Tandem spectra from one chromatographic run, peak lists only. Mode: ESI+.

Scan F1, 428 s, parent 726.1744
mz,intensity
726.164,43
723.846,40
685.430,21
664.459,53
663.459,100
608.391,17
607.387,30
244.166,20
233.173,31
224.171,16
195.106,16
176.134,15
117.084,33
115.072,16

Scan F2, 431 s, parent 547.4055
mz,intensity
453.187,4
442.110,3
337.080,4
324.156,6
323.149,18
307.146,5
306.144,16
305.140,100
292.947,4
285.029,4
193.010,12
186.121,4
113.125,6
97.063,3

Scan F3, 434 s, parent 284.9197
mz,intensity
281.901,32
280.903,21
279.905,53
263.880,32
262.893,26
261.895,100
251.910,21
244.886,18
238.877,31
234.900,25
233.896,39
220.860,17
215.890,16
192.867,23

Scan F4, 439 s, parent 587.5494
mz,intensity
587.554,100
586.017,7
482.006,7
479.036,8
440.156,7
429.159,6
384.009,6
322.190,8
279.978,7
233.086,7
217.109,8
155.065,7
151.038,6
135.974,6

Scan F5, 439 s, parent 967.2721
mz,intensity
891.232,16
504.106,25
445.122,29
432.088,17
431.090,17
429.090,100
372.102,21
371.102,77
360.029,22
357.064,29
356.068,44
355.076,87
299.061,29
281.049,18

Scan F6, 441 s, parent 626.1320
mz,intensity
624.034,15
623.033,100
622.034,18
558.017,3
541.003,12
540.003,6
414.966,3
394.965,4
331.954,3
247.934,5
245.933,3
243.933,3
233.175,5
204.150,3

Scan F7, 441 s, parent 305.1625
mz,intensity
282.898,20
280.901,100
262.889,46
261.067,27
254.908,20
252.909,40
251.910,44
218.901,25
212.896,21
209.901,68
155.104,25
135.966,20
133.988,29
116.969,23

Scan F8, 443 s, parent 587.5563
mz,intensity
587.551,100
585.446,27
584.557,5
584.379,5
558.281,5
532.725,4
529.386,4
516.979,5
388.897,4
376.975,4
295.147,4
235.881,5
190.999,5
146.100,4

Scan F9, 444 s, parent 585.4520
mz,intensity
585.450,100
577.006,8
533.386,8
429.734,8
416.911,8
401.039,11
370.879,7
293.009,7
236.888,8
229.143,7
204.973,9
158.083,7
117.954,9
109.072,7

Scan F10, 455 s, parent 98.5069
mz,intensity
97.001,7
96.004,74
90.942,9
87.998,6
86.998,100
77.994,14

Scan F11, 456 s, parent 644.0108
mz,intensity
644.009,100
635.789,7
607.805,7
579.353,8
574.714,7
574.256,10
570.465,13
555.096,9
539.551,8
507.708,8
486.782,7
476.151,7
412.794,9
250.936,8

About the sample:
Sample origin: Homo sapiens
Instrument: maXis
Clinical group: healthy
Material: feces
Title: DrugMetabolism
